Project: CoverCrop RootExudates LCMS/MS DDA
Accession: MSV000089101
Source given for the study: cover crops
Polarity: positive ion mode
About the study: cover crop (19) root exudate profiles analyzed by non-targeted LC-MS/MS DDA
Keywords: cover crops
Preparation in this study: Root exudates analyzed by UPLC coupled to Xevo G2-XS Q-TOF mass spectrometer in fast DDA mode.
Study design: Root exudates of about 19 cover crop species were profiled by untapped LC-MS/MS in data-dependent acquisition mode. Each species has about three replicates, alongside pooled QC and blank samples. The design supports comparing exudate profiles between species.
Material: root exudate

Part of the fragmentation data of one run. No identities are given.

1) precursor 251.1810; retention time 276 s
69.045 : 50
83.086 : 60
87.056 : 471
142.121 : 34
169.134 : 999
170.136 : 40

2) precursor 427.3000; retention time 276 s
100.118 : 103
107.087 : 88
112.109 : 135
113.122 : 74
114.089 : 104
124.112 : 140
137.063 : 93
149.093 : 77
149.105 : 103
157.067 : 124
166.112 : 90
166.125 : 259
166.136 : 85
183.156 : 103
184.133 : 117
184.173 : 103
209.167 : 98
210.151 : 999
226.193 : 109
227.184 : 114
228.159 : 90
245.206 : 101
265.229 : 135
266.210 : 255
267.215 : 90
282.203 : 120
283.235 : 137
283.246 : 160
284.183 : 120
300.272 : 91
302.125 : 98
323.246 : 91
346.200 : 93
392.291 : 160
393.301 : 103
409.247 : 108

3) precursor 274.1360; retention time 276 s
83.082 : 59
83.089 : 411
84.962 : 79
91.054 : 63
92.987 : 64
95.052 : 74
98.026 : 999
100.039 : 69
106.078 : 79
112.114 : 66
116.033 : 306
124.062 : 71
126.091 : 63
128.058 : 64
129.077 : 76
135.075 : 69
136.072 : 69
138.090 : 161
152.105 : 161
154.122 : 124
157.049 : 69
157.068 : 64
170.120 : 190
172.112 : 74
177.104 : 64
186.058 : 68
188.137 : 66
192.101 : 73
192.129 : 92
192.140 : 66
193.108 : 119
193.151 : 58
200.142 : 77
201.094 : 86
228.107 : 77
256.162 : 172

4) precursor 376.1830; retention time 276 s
74.061 : 35
107.049 : 46
135.081 : 999
173.093 : 67
173.100 : 127
209.118 : 463
210.119 : 52

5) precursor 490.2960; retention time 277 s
59.046 : 58
59.049 : 89
89.058 : 556
89.070 : 148
100.117 : 98
103.074 : 999
112.110 : 92
122.028 : 70
130.981 : 78
133.084 : 799
133.094 : 296
142.091 : 108
144.104 : 54
147.102 : 314
148.107 : 60
165.078 : 65
168.103 : 87
170.083 : 65
177.115 : 223
177.127 : 66
210.115 : 65
210.127 : 82
238.978 : 65
254.149 : 54
256.743 : 59
286.021 : 70
311.064 : 63
311.194 : 56
358.282 : 99
365.178 : 59
369.117 : 63
420.740 : 94
455.218 : 56
472.210 : 80
473.305 : 155
490.294 : 469

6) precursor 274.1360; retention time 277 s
81.070 : 103
83.083 : 127
83.088 : 172
83.092 : 81
91.059 : 102
96.047 : 69
98.024 : 999
98.034 : 350
107.047 : 98
112.113 : 272
116.035 : 228
119.039 : 88
119.086 : 121
121.035 : 115
128.074 : 80
129.066 : 88
129.072 : 100
133.068 : 69
134.096 : 94
146.082 : 92
152.112 : 144
168.068 : 77
169.075 : 103
170.127 : 74
173.075 : 80
174.070 : 86
177.102 : 105
180.110 : 141
187.058 : 90
192.102 : 167
192.137 : 264
193.102 : 101
196.094 : 209
198.117 : 182
215.110 : 77
228.183 : 126

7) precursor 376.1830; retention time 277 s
107.047 : 46
107.054 : 38
135.081 : 999
136.085 : 81
173.098 : 179
209.119 : 364
210.120 : 50

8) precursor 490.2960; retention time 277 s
59.049 : 93
89.058 : 148
89.063 : 447
98.100 : 45
103.076 : 999
109.034 : 63
114.096 : 46
133.087 : 930
134.087 : 103
134.097 : 84
147.101 : 406
148.106 : 70
159.122 : 51
174.077 : 57
177.113 : 263
177.121 : 83
178.115 : 46
178.124 : 55
191.126 : 73
207.064 : 72
217.135 : 49
221.136 : 48
256.126 : 70
290.142 : 96
319.104 : 46
324.009 : 69
335.141 : 48
400.216 : 64
401.264 : 48
408.159 : 58
455.245 : 93
457.235 : 93
461.227 : 49
472.699 : 78
473.304 : 82
490.297 : 293

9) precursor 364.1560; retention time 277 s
77.037 : 100
95.054 : 149
97.002 : 208
107.050 : 261
112.114 : 145
119.047 : 257
119.054 : 220
135.047 : 194
149.023 : 118
151.138 : 104
189.061 : 108
201.090 : 151
202.153 : 104
213.086 : 557
213.099 : 404
214.097 : 254
214.105 : 126
225.090 : 999
227.187 : 308
236.059 : 192
239.101 : 112
248.168 : 177
258.152 : 138
259.133 : 119
262.146 : 151
275.134 : 137
283.169 : 106
289.134 : 151
307.153 : 194
318.227 : 100
329.179 : 153
346.097 : 106
346.269 : 157
347.171 : 109
347.190 : 606
364.155 : 104

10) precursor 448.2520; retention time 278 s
71.091 : 457
112.111 : 963
122.063 : 469
135.082 : 469
145.048 : 457
169.056 : 542
225.166 : 554
286.087 : 433
296.221 : 409
300.118 : 421
319.166 : 445
326.081 : 542
364.960 : 421
371.232 : 481
385.141 : 999
392.266 : 914
408.166 : 722
413.136 : 433
431.147 : 445
431.192 : 457
439.369 : 421

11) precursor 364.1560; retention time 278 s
69.048 : 49
107.049 : 223
107.056 : 62
111.053 : 60
112.112 : 74
119.049 : 145
119.085 : 53
120.050 : 73
134.058 : 52
135.044 : 153
149.024 : 108
165.114 : 57
179.075 : 50
179.102 : 50
199.147 : 50
213.090 : 999
214.092 : 165
219.088 : 50
225.092 : 643
226.099 : 255
227.107 : 49
241.090 : 81
258.157 : 54
259.195 : 56
263.137 : 49
282.061 : 49
282.127 : 78
289.147 : 74
296.082 : 51
303.157 : 55
307.146 : 201
307.161 : 152
318.213 : 68
329.183 : 71
347.179 : 300
347.197 : 258

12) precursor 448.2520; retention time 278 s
144.102 : 597
270.110 : 749
288.141 : 943
297.153 : 541
330.201 : 527
331.183 : 749
348.182 : 874
367.156 : 569
386.234 : 555
394.849 : 708
395.136 : 860
431.213 : 915
431.230 : 541
431.249 : 999
439.370 : 541
440.680 : 736

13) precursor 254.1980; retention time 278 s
83.086 : 162
84.095 : 103
84.962 : 65
100.111 : 128
101.116 : 108
110.073 : 80
112.111 : 999
112.118 : 534
113.112 : 461
113.120 : 763
121.067 : 76
125.076 : 120
125.127 : 170
128.110 : 90
133.042 : 63
138.096 : 92
141.080 : 111
142.120 : 334
142.128 : 297
143.122 : 225
143.130 : 386
145.067 : 139
153.069 : 139
154.123 : 80
155.122 : 150
161.064 : 69
168.088 : 67
169.072 : 88
171.153 : 80
172.077 : 78
172.152 : 99
180.087 : 63
185.132 : 69
186.058 : 71
211.986 : 71
230.098 : 67

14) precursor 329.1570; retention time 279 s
83.089 : 328
89.055 : 395
89.065 : 237
91.059 : 304
95.084 : 215
95.088 : 170
127.055 : 189
131.073 : 207
133.036 : 189
133.084 : 450
134.053 : 231
135.036 : 408
150.018 : 249
157.055 : 189
166.063 : 304
172.122 : 340
179.032 : 608
182.152 : 164
185.071 : 298
187.097 : 383
187.994 : 170
198.098 : 176
222.132 : 164
229.163 : 268
237.069 : 280
247.131 : 328
247.144 : 999
248.090 : 243
248.129 : 567
248.151 : 653
248.162 : 212
273.178 : 195
282.148 : 225
303.146 : 231
312.168 : 225
315.231 : 164

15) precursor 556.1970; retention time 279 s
144.101 : 33
269.080 : 999
270.087 : 73
288.146 : 81

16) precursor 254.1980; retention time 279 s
72.045 : 50
79.062 : 151
83.089 : 88
86.064 : 46
93.069 : 70
98.099 : 48
109.078 : 52
111.052 : 48
112.112 : 999
113.021 : 54
113.114 : 813
123.058 : 126
127.045 : 55
131.958 : 54
134.093 : 46
135.107 : 46
139.046 : 50
142.089 : 96
142.123 : 438
143.124 : 307
144.044 : 48
153.071 : 61
155.130 : 133
155.156 : 79
156.140 : 105
171.071 : 61
172.150 : 107
180.105 : 48
194.154 : 61
206.107 : 68
209.141 : 55
226.082 : 54
231.090 : 54
236.144 : 102
237.155 : 48
239.092 : 67

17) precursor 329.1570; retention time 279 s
85.063 : 142
89.060 : 197
109.031 : 179
112.110 : 170
112.121 : 348
116.112 : 156
131.050 : 133
138.087 : 202
144.077 : 445
144.085 : 340
149.032 : 252
154.124 : 202
176.147 : 211
195.062 : 202
205.136 : 312
206.991 : 151
217.096 : 202
219.072 : 192
220.077 : 179
230.155 : 247
237.104 : 142
245.159 : 151
247.087 : 174
247.131 : 147
247.147 : 999
248.133 : 525
248.160 : 196
248.171 : 244
284.183 : 220
284.205 : 133
284.215 : 327
289.215 : 269
296.152 : 142
299.084 : 325
312.222 : 225
329.158 : 665

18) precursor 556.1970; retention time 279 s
269.081 : 999
270.085 : 101
288.140 : 53
288.152 : 63

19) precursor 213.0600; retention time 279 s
83.087 : 43
91.052 : 111
91.057 : 107
107.051 : 174
114.063 : 53
115.052 : 94
115.072 : 41
119.047 : 44
127.055 : 112
128.055 : 42
128.063 : 281
129.070 : 320
141.066 : 100
141.072 : 132
142.078 : 217
143.087 : 63
144.054 : 152
145.063 : 69
151.052 : 71
152.062 : 999
153.065 : 102
153.073 : 121
157.066 : 450
158.074 : 65
165.071 : 728
166.078 : 300
167.085 : 215
168.087 : 49
169.062 : 65
169.070 : 191
170.073 : 649
170.084 : 134
171.079 : 89
195.084 : 135
197.062 : 128
198.066 : 83

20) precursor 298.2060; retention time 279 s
81.073 : 44
83.086 : 109
84.048 : 32
109.067 : 57
109.098 : 32
111.082 : 67
112.112 : 999
113.114 : 63
113.120 : 32
115.050 : 56
123.119 : 77
132.977 : 51
133.065 : 52
136.117 : 50
146.073 : 36
154.063 : 36
169.118 : 70
170.996 : 43
180.127 : 31
180.151 : 35
182.115 : 53
196.115 : 40
198.091 : 119
199.079 : 41
209.139 : 41
211.073 : 70
216.097 : 65
216.110 : 33
216.143 : 138
217.122 : 59
217.152 : 64
238.089 : 58
256.106 : 37
261.055 : 56
263.135 : 113
263.162 : 36

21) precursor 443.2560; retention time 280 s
81.072 : 54
89.060 : 187
99.083 : 87
102.098 : 56
108.081 : 270
112.118 : 112
125.061 : 49
128.053 : 53
130.059 : 73
131.073 : 129
133.083 : 125
133.091 : 252
151.094 : 52
177.114 : 86
187.063 : 63
187.159 : 69
190.121 : 111
190.129 : 52
204.072 : 62
204.106 : 72
226.149 : 47
256.102 : 66
265.159 : 66
279.042 : 69
283.062 : 999
337.144 : 50
343.135 : 125
361.181 : 90
371.200 : 65
396.224 : 53
417.151 : 69
423.133 : 57
425.244 : 67
425.275 : 80
425.313 : 63
426.067 : 65

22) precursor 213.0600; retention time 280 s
91.055 : 293
107.047 : 87
115.056 : 158
127.053 : 52
128.065 : 211
129.069 : 210
131.054 : 63
141.069 : 260
141.077 : 77
142.078 : 426
144.056 : 132
144.064 : 57
145.069 : 47
151.054 : 66
152.064 : 999
153.068 : 164
157.066 : 356
157.104 : 69
158.074 : 67
165.069 : 815
165.081 : 138
166.077 : 208
167.087 : 194
167.095 : 68
169.065 : 211
170.074 : 727
171.076 : 46
176.062 : 46
177.072 : 76
181.065 : 43
183.088 : 52
185.094 : 45
195.079 : 73
195.089 : 46
197.061 : 103
198.067 : 70

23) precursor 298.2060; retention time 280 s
83.085 : 86
97.006 : 33
112.113 : 999
113.118 : 110
114.094 : 46
126.993 : 31
167.062 : 33
169.124 : 44
180.141 : 76
182.081 : 46
182.150 : 36
199.095 : 37
208.094 : 31
216.106 : 40
216.156 : 33
217.073 : 36
217.122 : 58
251.115 : 40
280.170 : 35
298.207 : 33

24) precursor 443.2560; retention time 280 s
69.070 : 67
81.073 : 196
87.043 : 55
89.059 : 310
99.080 : 104
100.079 : 76
108.083 : 255
108.088 : 86
112.112 : 133
113.097 : 47
115.105 : 50
128.072 : 53
128.118 : 50
133.085 : 431
177.118 : 151
184.069 : 47
190.127 : 271
198.093 : 56
224.163 : 56
251.110 : 46
251.131 : 47
259.254 : 44
277.153 : 54
281.047 : 71
283.059 : 999
283.074 : 242
311.083 : 132
344.145 : 65
361.134 : 50
371.185 : 47
388.240 : 117
389.227 : 49
389.262 : 89
398.221 : 80
425.275 : 179
443.252 : 179

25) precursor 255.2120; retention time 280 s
79.062 : 110
83.084 : 144
83.093 : 108
84.094 : 81
93.075 : 196
98.097 : 59
100.110 : 509
100.115 : 494
104.052 : 64
110.110 : 98
112.088 : 79
118.065 : 61
120.045 : 59
127.069 : 66
129.077 : 98
137.069 : 81
149.097 : 167
150.025 : 145
155.152 : 88
156.137 : 999
156.144 : 539
165.067 : 83
166.066 : 96
170.082 : 110
175.091 : 194
175.116 : 74
181.092 : 61
183.052 : 96
185.058 : 81
197.135 : 61
199.077 : 86
213.071 : 137
227.073 : 110
238.109 : 69
238.128 : 64
238.164 : 118

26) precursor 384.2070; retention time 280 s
100.111 : 110
112.115 : 202
128.105 : 113
147.127 : 89
149.097 : 121
171.100 : 110
174.935 : 95
175.086 : 95
188.108 : 98
188.116 : 203
191.122 : 110
193.078 : 87
195.108 : 95
203.122 : 87
214.149 : 193
216.826 : 87
230.236 : 110
238.196 : 92
284.183 : 159
287.217 : 169
289.140 : 107
302.150 : 219
303.099 : 95
303.144 : 95
308.220 : 127
309.204 : 410
311.138 : 136
325.103 : 219
339.198 : 98
339.223 : 95
348.226 : 500
366.102 : 92
366.207 : 167
366.221 : 130
366.260 : 188
384.205 : 999

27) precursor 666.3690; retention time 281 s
87.042 : 129
89.060 : 446
89.065 : 124
103.038 : 461
103.044 : 911
117.095 : 110
119.074 : 146
131.072 : 153
133.085 : 999
134.088 : 148
147.067 : 325
163.097 : 82
177.112 : 173
191.099 : 82
207.134 : 163
233.105 : 143
235.116 : 246
235.126 : 286
251.158 : 93
265.161 : 82
279.148 : 180
323.106 : 87
324.167 : 110
336.163 : 82
353.105 : 85
402.152 : 91
455.182 : 156
485.155 : 93
499.286 : 87
605.197 : 149
623.147 : 85
640.704 : 97
649.364 : 247
649.380 : 353
650.376 : 200
666.374 : 223

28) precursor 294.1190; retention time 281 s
107.051 : 224
112.112 : 35
145.059 : 46
145.066 : 177
145.076 : 32
186.091 : 91
187.105 : 51
188.105 : 45
251.107 : 999
252.112 : 68

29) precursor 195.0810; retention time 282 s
55.056 : 37
95.023 : 999
95.029 : 359
96.029 : 30
152.061 : 153
165.070 : 81
166.076 : 68
167.087 : 59
177.100 : 100
195.078 : 119

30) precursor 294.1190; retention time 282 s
86.062 : 57
107.048 : 144
107.055 : 132
112.113 : 115
112.121 : 48
123.995 : 33
131.045 : 55
145.061 : 81
145.068 : 196
186.092 : 70
187.096 : 44
188.112 : 61
210.074 : 45
251.107 : 999
252.110 : 83
252.121 : 47

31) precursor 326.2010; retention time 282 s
79.057 : 54
87.044 : 73
91.051 : 98
91.059 : 104
94.074 : 79
95.086 : 140
95.090 : 276
97.073 : 56
98.064 : 89
100.117 : 87
107.089 : 70
109.105 : 92
114.037 : 89
119.082 : 94
125.092 : 56
133.103 : 93
137.095 : 72
145.097 : 107
147.124 : 59
151.116 : 56
159.117 : 84
165.024 : 88
174.138 : 79
179.033 : 78
200.074 : 129
235.080 : 85
244.061 : 163
244.097 : 71
245.092 : 122
255.059 : 59
256.072 : 70
284.067 : 263
298.088 : 349
309.078 : 999
310.076 : 71
312.065 : 702

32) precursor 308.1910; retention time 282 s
77.042 : 236
79.056 : 224
80.051 : 284
81.076 : 254
91.056 : 499
105.073 : 603
107.088 : 250
112.110 : 224
112.117 : 365
121.097 : 327
123.117 : 240
127.054 : 305
145.060 : 428
145.066 : 289
145.101 : 291
146.093 : 214
147.118 : 999
147.127 : 224
162.102 : 383
162.130 : 289
167.115 : 215
173.063 : 262
191.106 : 202
195.072 : 232
208.117 : 331
208.134 : 245
208.151 : 207
209.065 : 292
209.126 : 747
209.136 : 192
220.137 : 280
226.079 : 323
227.137 : 417
248.126 : 275
251.108 : 257
273.167 : 194

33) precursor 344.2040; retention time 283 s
77.041 : 41
91.064 : 100
107.053 : 45
112.110 : 51
127.122 : 42
160.997 : 69
163.127 : 111
168.140 : 114
173.070 : 68
190.084 : 56
195.094 : 37
201.104 : 41
205.095 : 58
233.097 : 42
245.091 : 52
245.102 : 160
258.201 : 130
259.116 : 55
262.146 : 108
262.225 : 46
263.098 : 35
263.132 : 61
266.206 : 43
266.218 : 58
270.100 : 44
273.130 : 39
299.218 : 44
302.191 : 39
303.169 : 999
304.168 : 51
304.180 : 279
308.272 : 54
314.220 : 134
326.149 : 35
326.232 : 47
326.268 : 38

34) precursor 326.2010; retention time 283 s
79.056 : 37
91.056 : 98
95.087 : 52
98.057 : 47
98.097 : 35
109.101 : 63
119.086 : 34
125.095 : 32
143.079 : 41
145.067 : 64
189.076 : 45
195.076 : 32
198.149 : 35
208.134 : 34
224.114 : 42
226.054 : 32
228.147 : 36
238.057 : 31
244.070 : 78
244.099 : 92
251.209 : 32
255.064 : 69
263.082 : 35
269.082 : 75
270.087 : 32
270.106 : 33
280.244 : 77
283.063 : 61
284.055 : 62
284.070 : 259
297.051 : 38
298.079 : 106
309.079 : 999
312.064 : 912
312.086 : 87
326.198 : 60

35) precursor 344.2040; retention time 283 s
84.087 : 49
112.115 : 62
133.104 : 34
186.063 : 43
226.056 : 68
243.163 : 34
245.102 : 52
245.113 : 64
245.126 : 31
259.123 : 89
262.102 : 35
262.119 : 47
262.137 : 44
262.150 : 65
274.020 : 55
303.168 : 999
304.172 : 190
314.216 : 35
315.219 : 36
326.235 : 40
327.214 : 69
327.240 : 30

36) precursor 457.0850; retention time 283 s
84.081 : 462
89.065 : 337
103.043 : 958
109.065 : 549
117.965 : 412
136.045 : 362
157.061 : 350
191.033 : 749
199.177 : 400
212.179 : 600
220.105 : 375
228.059 : 387
251.092 : 999
260.094 : 350
282.102 : 524
289.067 : 662
294.111 : 362
305.097 : 500
310.240 : 587
315.137 : 375
317.042 : 362
323.122 : 650
331.141 : 512
335.116 : 387
339.173 : 437
339.810 : 350
346.171 : 375
351.223 : 350
358.188 : 425
366.163 : 350
375.171 : 350
384.235 : 375
403.167 : 350
440.179 : 477
440.191 : 729
440.269 : 400

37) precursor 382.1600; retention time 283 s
100.110 : 693
100.118 : 344
101.080 : 348
107.053 : 214
107.086 : 194
112.112 : 999
120.085 : 293
127.056 : 229
136.114 : 278
144.107 : 204
173.125 : 189
215.078 : 219
225.088 : 219
229.140 : 234
238.128 : 214
240.128 : 179
241.091 : 502
249.125 : 234
265.118 : 179
287.172 : 194
294.116 : 179
300.075 : 194
301.117 : 392
301.136 : 224
306.153 : 214
310.177 : 249
322.229 : 234
322.240 : 199
337.253 : 273
354.317 : 214
364.221 : 199
364.245 : 299
364.268 : 194
364.299 : 190
365.116 : 273
365.151 : 258

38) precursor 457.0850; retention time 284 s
89.064 : 313
99.053 : 546
109.085 : 371
112.116 : 793
113.121 : 618
115.960 : 330
133.065 : 443
141.072 : 319
142.132 : 515
156.076 : 525
156.086 : 504
157.066 : 299
173.083 : 525
177.102 : 330
184.171 : 309
185.164 : 309
191.029 : 680
201.103 : 360
207.079 : 402
213.159 : 422
213.216 : 484
215.153 : 741
244.097 : 319
263.156 : 350
265.108 : 391
280.194 : 350
289.072 : 999
291.696 : 453
294.160 : 515
382.210 : 464
414.201 : 319
417.163 : 587
422.223 : 422
422.247 : 536
439.192 : 916
440.261 : 680

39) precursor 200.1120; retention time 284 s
154.065 : 31
156.081 : 58
157.088 : 110
172.075 : 31
184.112 : 999
185.119 : 646
186.124 : 56

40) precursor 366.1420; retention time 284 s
91.057 : 56
107.049 : 301
107.056 : 86
119.051 : 432
124.075 : 43
136.071 : 50
136.079 : 140
137.058 : 33
141.074 : 30
154.078 : 31
156.114 : 33
167.085 : 42
169.099 : 82
169.108 : 104
179.090 : 47
182.070 : 31
197.097 : 292
198.100 : 47
210.067 : 32
213.091 : 131
225.091 : 999
226.093 : 47
226.104 : 39
242.122 : 136
308.157 : 38
348.192 : 38
